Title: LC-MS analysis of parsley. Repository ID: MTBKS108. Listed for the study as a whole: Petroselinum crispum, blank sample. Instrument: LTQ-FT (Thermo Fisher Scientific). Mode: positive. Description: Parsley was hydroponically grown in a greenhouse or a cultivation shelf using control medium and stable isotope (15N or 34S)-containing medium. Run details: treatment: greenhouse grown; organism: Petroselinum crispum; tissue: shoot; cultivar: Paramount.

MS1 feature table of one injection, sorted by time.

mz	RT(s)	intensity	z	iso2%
468.2116	3088	4.2e4	-	-
549.3729	3088	2.0e4	-	-
548.9828	3088	1.9e4	-	-
769.3857	3093	2.8e4	-	-
786.4150	3093	2.6e4	-	-
593.2082	3097	1.8e5	1	-
779.2030	3097	1.4e5	1	-
995.2980	3097	5.1e4	-	-
851.2584	3097	4.7e4	-	-
436.2173	3101	3.4e4	-	-
635.2741	3101	1.6e4	-	-
521.3308	3101	9.7e3	-	-
443.1546	3106	1.4e5	-	-
425.1446	3106	1.3e5	-	-
486.2900	3106	7.4e4	-	-
618.2379	3106	6.5e4	-	-
586.2800	3106	5.5e4	-	-
407.1323	3106	4.6e4	-	-
565.1546	3106	4.5e4	1	-
649.2495	3106	2.8e4	-	-
636.4162	3112	1.9e5	1	-
767.2074	3112	5.3e4	-	-
459.1493	3112	3.9e4	-	-
723.1746	3112	3.0e4	-	-
625.1771	3116	5.2e4	-	-
695.2929	3116	3.7e4	-	-
787.2062	3116	3.2e4	-	-
609.3446	3116	1.6e4	-	-
842.4789	3121	5.8e4	-	-
560.3643	3121	3.3e4	-	-
697.3631	3121	1.5e4	-	-
631.2021	3125	1.4e5	1	-
666.2388	3125	5.2e4	-	-
693.2822	3125	3.7e4	-	-
914.4957	3129	1.4e5	1	-
295.1020	3129	5.7e4	-	-
1299.3279	3129	5.0e4	-	-
815.3860	3129	4.3e4	-	-
504.2797	3129	3.9e4	-	-
832.4198	3129	2.9e4	-	-
487.1921	3129	2.0e4	-	-
596.2549	3133	6.1e4	-	-
425.0923	3133	3.6e4	-	-
619.2780	3133	2.3e4	-	-
595.1611	3133	1.1e4	-	-
473.1443	3138	4.5e4	-	-
681.4457	3138	3.8e4	-	-
562.3448	3143	1.4e4	-	-
417.1177	3148	1.9e4	-	-
449.2380	3153	6.6e4	-	-
837.2827	3153	4.0e4	-	-
287.1853	3153	3.3e4	-	-
317.1960	3153	2.1e4	-	-
821.2283	3157	6.9e4	1	-
529.2575	3161	2.1e5	1	-
446.1654	3161	5.8e4	-	-
559.1449	3161	5.2e4	1	-
902.2715	3161	5.2e4	1	-
1077.2499	3161	5.2e4	1	-
400.2153	3161	3.4e4	-	-
577.1547	3161	1.7e4	-	-
184.0897	3161	1.3e4	-	-
429.1387	3165	5.2e4	-	-
391.2839	3165	4.9e4	-	-
566.1611	3165	1.4e4	-	-
793.2181	3171	1.7e5	1	-
680.4422	3171	1.2e5	1	-
485.2379	3171	3.1e4	-	-
172.1696	3171	1.2e4	-	-
641.1501	3177	1.5e5	1	-
476.1757	3177	1.0e5	-	-
606.3711	3177	2.0e4	-	-
349.2383	3177	1.3e4	-	-
781.2177	3181	2.1e5	1	-
723.1780	3181	1.5e5	1	7
1099.5978	3181	1.3e5	1	-
1099.3492	3181	8.9e4	2	-
1100.1026	3181	6.8e4	-	-
880.0811	3181	4.1e4	-	-
880.2816	3181	1.9e4	-	-
309.0973	3181	1.5e4	-	-
849.2441	3186	1.7e5	-	-
393.2647	3186	4.9e4	-	-
1099.0908	3186	3.6e4	-	-
879.8820	3186	3.5e4	-	-
879.6772	3186	3.0e4	-	-
503.2479	3191	4.5e4	-	-
851.2462	3191	3.5e4	-	-
442.2651	3191	2.4e4	-	-
783.2330	3197	1.1e5	1	-
724.4686	3197	9.1e4	1	-
444.1496	3201	1.3e5	1	-
605.1129	3201	5.7e4	-	-
633.2541	3201	4.9e4	1	-
371.2508	3201	4.6e4	2	-
427.1226	3201	3.7e4	-	-
865.3425	3201	3.3e4	-	-
672.3791	3201	3.1e4	-	-
449.2370	3201	2.8e4	-	-
469.2405	3201	1.3e4	-	-
287.1855	3204	2.6e4	-	-
609.3462	3204	1.9e4	-	-
451.2899	3207	1.3e5	1	-
468.3167	3207	9.8e4	1	-
857.2086	3207	3.4e4	1	-
289.2372	3207	2.9e4	-	-
650.3940	3207	2.5e4	-	-
416.1908	3207	2.5e4	-	-
655.3527	3211	5.1e4	-	-
794.3427	3211	4.8e4	-	-
1029.2830	3211	1.9e4	-	-
224.1855	3216	1.2e5	-	-
768.4952	3216	6.6e4	1	-
851.2587	3216	5.2e4	1	-
693.1649	3216	2.7e4	-	-
677.2816	3216	2.5e4	-	-
425.0930	3216	1.7e4	-	-
207.1589	3221	6.5e4	-	-
393.2642	3221	6.4e4	2	-
442.2642	3231	1.5e5	-	-
807.1964	3231	3.3e4	-	-
694.4192	3231	2.2e4	-	-
199.9874	3231	1.2e4	-	-
479.1546	3234	9.0e4	-	-
312.1804	3234	6.7e4	-	-
496.1819	3234	4.5e4	-	-
812.5187	3234	4.2e4	1	-
473.1436	3234	3.0e4	-	-
592.2955	3234	2.9e4	-	-
988.2704	3234	2.1e4	-	-
469.1324	3234	1.6e4	-	-
993.3675	3234	1.2e4	-	-
415.2768	3239	7.4e4	2	-
664.2881	3239	7.0e4	-	-
471.1859	3239	3.3e4	-	-
581.3161	3239	2.9e4	-	-
642.2397	3239	2.3e4	-	-
831.2322	3239	2.2e4	-	-
999.3205	3239	2.1e4	-	-
650.2061	3239	2.1e4	-	-
783.2436	3239	1.7e4	-	-
309.0965	3239	1.5e4	-	-
834.3180	3243	7.7e4	1	-
556.2023	3243	5.3e4	-	-
490.1687	3243	2.1e4	-	-
805.2169	3249	1.0e5	1	-
997.4292	3249	9.5e4	1	-
865.3486	3249	8.2e4	1	-
619.2755	3249	6.4e4	-	-
879.2904	3249	6.3e4	1	-
771.2120	3249	3.0e4	1	-
605.1133	3249	2.2e4	-	-
411.0917	3249	2.1e4	-	-
940.3654	3249	1.5e4	-	-
672.1915	3253	1.6e5	1	-
797.1897	3253	8.1e4	1	-
592.1647	3253	3.5e4	-	-
758.3788	3253	3.2e4	-	-
504.2796	3253	2.1e4	-	-
437.2903	3258	6.4e4	2	-
418.2066	3258	4.3e4	-	-
815.2383	3258	4.1e4	1	-
341.1384	3258	2.7e4	-	-
690.1949	3258	1.8e4	-	-
224.1281	3258	1.2e4	-	-
923.3122	3258	1.0e4	-	-
741.3504	3262	4.1e4	-	-
566.1524	3262	1.0e4	-	-
598.2704	3268	9.8e4	-	-
595.1431	3268	6.1e4	-	-
422.2384	3268	4.0e4	-	-
995.3799	3268	3.7e4	-	-
266.1963	3268	2.7e4	-	-
745.2315	3268	2.2e4	-	-
666.4095	3268	1.9e4	-	-
801.2223	3273	1.1e5	1	-
459.3036	3273	5.8e4	2	-
970.3683	3273	2.9e4	1	-
875.2551	3273	2.4e4	-	-
953.3443	3278	4.7e4	1	-
550.3222	3283	9.6e4	-	-
665.1710	3283	6.0e4	-	-
454.2652	3283	3.1e4	-	-
710.4339	3283	3.1e4	-	-
509.2014	3288	1.3e5	1	-
600.2966	3288	5.4e4	-	-
481.3170	3288	5.1e4	2	-
527.2313	3288	4.8e4	-	-
309.1327	3288	3.5e4	-	-
345.1536	3288	1.6e4	-	-
806.2253	3288	1.5e4	-	-
951.3491	3292	8.8e4	1	-
663.1119	3292	1.8e4	-	-
1127.4735	3296	1.1e4	-	-
537.2910	3299	1.7e5	1	-
554.3166	3299	1.3e5	1	-
519.2797	3299	4.8e4	1	-
754.4608	3299	3.6e4	-	-
503.3312	3299	3.1e4	2	-
837.2435	3303	1.2e5	1	-
473.1440	3303	7.2e4	1	-
579.2070	3303	3.2e4	-	-
661.2886	3303	1.9e4	-	-
511.0997	3303	1.6e4	-	-
495.1275	3303	1.1e4	-	-
675.2643	3306	2.9e4	-	-
373.1391	3306	2.8e4	-	-
619.2755	3310	1.3e5	1	-
310.2222	3314	8.2e4	-	-
408.2603	3314	2.1e4	-	-
327.1069	3314	2.1e4	-	-
293.1955	3314	1.4e4	-	-
601.2649	3314	1.4e4	-	-
563.1394	3319	1.5e5	1	-
798.4849	3319	3.0e4	-	-
954.3594	3324	1.2e4	-	-
1005.2659	3330	7.9e4	1	-
740.2168	3330	3.4e4	-	-
430.7735	3330	1.9e4	-	-
224.1284	3330	1.7e4	-	-
951.3490	3334	2.1e5	1	-
582.2488	3334	4.2e4	-	-
842.5136	3334	3.0e4	-	-
841.2159	3338	4.6e4	-	-
471.1498	3342	2.1e5	1	-
664.2912	3342	7.8e4	-	-
452.2866	3342	4.5e4	-	-
639.1709	3342	2.8e4	-	-
783.3159	3342	2.0e4	-	-
392.2870	3342	1.7e4	-	-
413.1077	3345	2.2e5	-	-
1011.2761	3345	8.7e4	1	-
847.2276	3345	5.5e4	1	-
1233.3695	3345	3.6e4	-	-
435.1277	3345	2.9e4	-	-
615.1232	3345	2.1e4	-	-
850.0089	3348	1.7e4	-	-
789.1863	3351	1.1e5	1	-
354.2487	3351	1.1e5	-	-
953.2374	3351	1.0e5	1	-
612.0547	3351	3.8e4	-	-
436.1230	3351	3.3e4	-	-
586.1049	3351	2.4e4	-	-
597.1007	3353	6.7e4	-	-
654.0912	3353	4.9e4	-	-
414.1110	3353	4.9e4	-	-
502.2800	3353	1.5e4	-	-
526.3193	3353	9.8e3	-	-
581.1268	3356	5.3e4	-	-
319.5630	3356	1.7e4	-	-
397.1486	3356	1.2e4	-	-
559.0242	3356	1.1e4	-	-
474.2993	3358	5.6e4	2	-
1048.3081	3361	1.0e5	1	26
488.2417	3361	3.2e4	-	-
821.2492	3365	8.9e4	-	-
787.2067	3365	8.1e4	1	-
309.0967	3365	6.1e4	-	-
418.2067	3369	8.4e4	-	-
194.1174	3369	5.2e4	-	-
496.3123	3369	5.0e4	2	-
287.2221	3369	1.2e4	-	-
631.2761	3373	3.4e4	-	-
801.2205	3373	3.4e4	-	-
831.2327	3376	1.1e5	1	-
518.3260	3376	4.3e4	2	-
1105.2779	3379	4.7e4	-	-
584.2630	3379	4.2e4	-	-
398.2747	3382	8.6e4	1	-
749.2630	3382	4.3e4	-	-
633.2554	3382	3.6e4	-	-
671.1063	3382	3.5e4	-	-
636.6644	3385	3.8e4	-	-
348.5830	3385	3.0e4	-	-
356.5705	3385	2.7e4	-	-
381.2477	3385	1.6e4	-	-
637.2199	3387	8.2e4	-	-
952.2340	3390	5.0e4	2	-
944.2559	3390	4.5e4	2	-
1294.4865	3392	1.7e5	1	35
639.1683	3392	1.2e5	1	-
644.1472	3392	8.8e4	2	-
617.3687	3392	1.5e4	-	-
271.0810	3395	1.7e5	-	-
887.2647	3395	7.1e4	-	-
1255.3518	3395	6.1e4	-	-
741.2243	3395	5.0e4	-	-
1358.4067	3395	3.8e4	-	-
1089.3229	3395	3.2e4	-	-
655.1419	3397	2.1e5	1	-
1106.3440	3397	1.5e5	1	-
923.2850	3397	1.4e5	-	-
494.1656	3397	1.3e5	-	-
519.1128	3397	8.6e4	-	-
307.1025	3397	7.7e4	-	-
662.2444	3397	5.0e4	-	-
291.0860	3397	4.5e4	-	-
266.2323	3397	4.0e4	-	-
324.2071	3397	3.5e4	-	-
617.0047	3397	2.2e4	-	-
1106.3553	3400	1.4e5	1	-
225.0967	3400	7.3e4	-	-
925.2897	3400	5.7e4	-	-
599.1759	3402	5.9e4	-	-
442.3003	3408	9.9e4	-	-
703.1887	3408	9.4e4	-	-
850.0011	3411	4.2e4	-	-
597.1006	3415	1.7e5	1	-
607.1261	3415	9.4e4	-	-
971.2489	3415	6.5e4	-	-
935.2224	3418	5.6e4	-	-
576.0947	3418	3.2e4	-	-
576.0432	3418	2.0e4	-	-
643.1509	3420	1.0e5	1	-
830.2178	3420	4.2e4	-	-
625.1392	3423	1.3e5	-	-
1347.3319	3423	1.1e5	1	-
607.1306	3423	1.1e5	-	-
604.2037	3423	7.7e4	-	-
771.1762	3425	9.2e4	1	-
1201.2991	3425	3.2e4	-	-
581.1257	3427	7.5e4	-	-
1139.2621	3427	6.6e4	-	-
1144.2358	3427	3.8e4	2	-
561.2721	3427	3.6e4	-	-
1155.2419	3430	7.3e4	1	-
586.1035	3430	6.8e4	2	-
359.0761	3430	5.4e4	-	-
198.1848	3430	2.1e4	-	-
486.3267	3433	1.2e5	-	-
865.1716	3433	6.0e4	2	-
857.6929	3433	4.1e4	-	-
721.1982	3435	1.3e5	1	-
631.2772	3435	5.1e4	-	-
654.0903	3435	4.6e4	-	-
319.5617	3435	2.8e4	-	-
621.2846	3442	1.3e5	-	-
817.2571	3442	1.8e4	-	-
635.2172	3446	3.6e4	-	-
1049.3004	3446	2.6e4	-	-
309.0967	3450	1.0e5	1	-
680.3209	3450	5.9e4	-	-
751.2072	3450	5.9e4	-	-
1191.2817	3454	1.1e5	1	-
530.3530	3454	9.7e4	1	-
801.2220	3454	5.8e4	1	-
952.3584	3454	4.8e4	-	-
589.1548	3454	3.3e4	-	-
606.1821	3458	2.5e4	-	-
425.1091	3458	1.2e4	-	-
803.2167	3462	1.3e5	1	18
681.1658	3462	2.8e4	1	-
565.1545	3462	2.5e4	-	-
1250.3361	3462	2.2e4	-	-
574.3793	3469	1.1e5	1	-
733.1970	3469	7.5e4	1	-
309.1331	3469	1.1e4	-	-
773.2643	3469	9.7e3	-	-
857.2500	3473	1.2e5	1	-
652.1581	3473	5.2e4	-	-
753.2221	3473	2.7e4	-	-
598.1157	3473	1.6e4	-	-
648.2937	3478	4.8e4	-	-
835.2626	3483	1.6e5	1	-
503.1528	3483	2.7e4	-	-
520.1807	3483	1.1e4	-	-
601.2654	3488	1.4e5	1	-
618.4051	3488	9.7e4	1	-
863.2579	3488	3.2e4	-	-
1118.2724	3488	1.0e4	-	-
606.4050	3493	3.4e4	-	-
653.1594	3493	1.6e4	-	-
819.2695	3498	1.1e5	1	-
619.1941	3498	1.1e4	-	-
662.4306	3502	6.2e4	-	-
650.4317	3502	5.5e4	-	-
661.2453	3502	2.7e4	-	-
834.2373	3502	2.5e4	-	-
533.2944	3502	1.5e4	-	-
468.2371	3505	1.4e5	2	-
897.3182	3505	4.9e4	-	-
473.1435	3508	8.4e4	1	-
962.3061	3508	5.5e4	1	-
183.1014	3508	4.7e4	-	-
396.2225	3508	2.0e4	-	-
511.0995	3508	1.4e4	-	-
704.1852	3508	1.4e4	-	-
420.2225	3513	1.0e5	1	-
694.4584	3513	7.2e4	1	-
801.2182	3513	5.8e4	-	-
706.4562	3513	3.1e4	-	-
1048.3002	3513	2.8e4	1	-
490.2270	3513	1.8e4	-	-
663.3019	3517	1.2e5	1	-
952.3622	3517	4.4e4	-	-
679.2969	3517	2.7e4	-	-
335.1125	3517	1.4e4	-	-
859.2635	3526	8.9e4	1	-
831.2323	3526	7.9e4	-	-
738.4854	3526	5.8e4	1	-
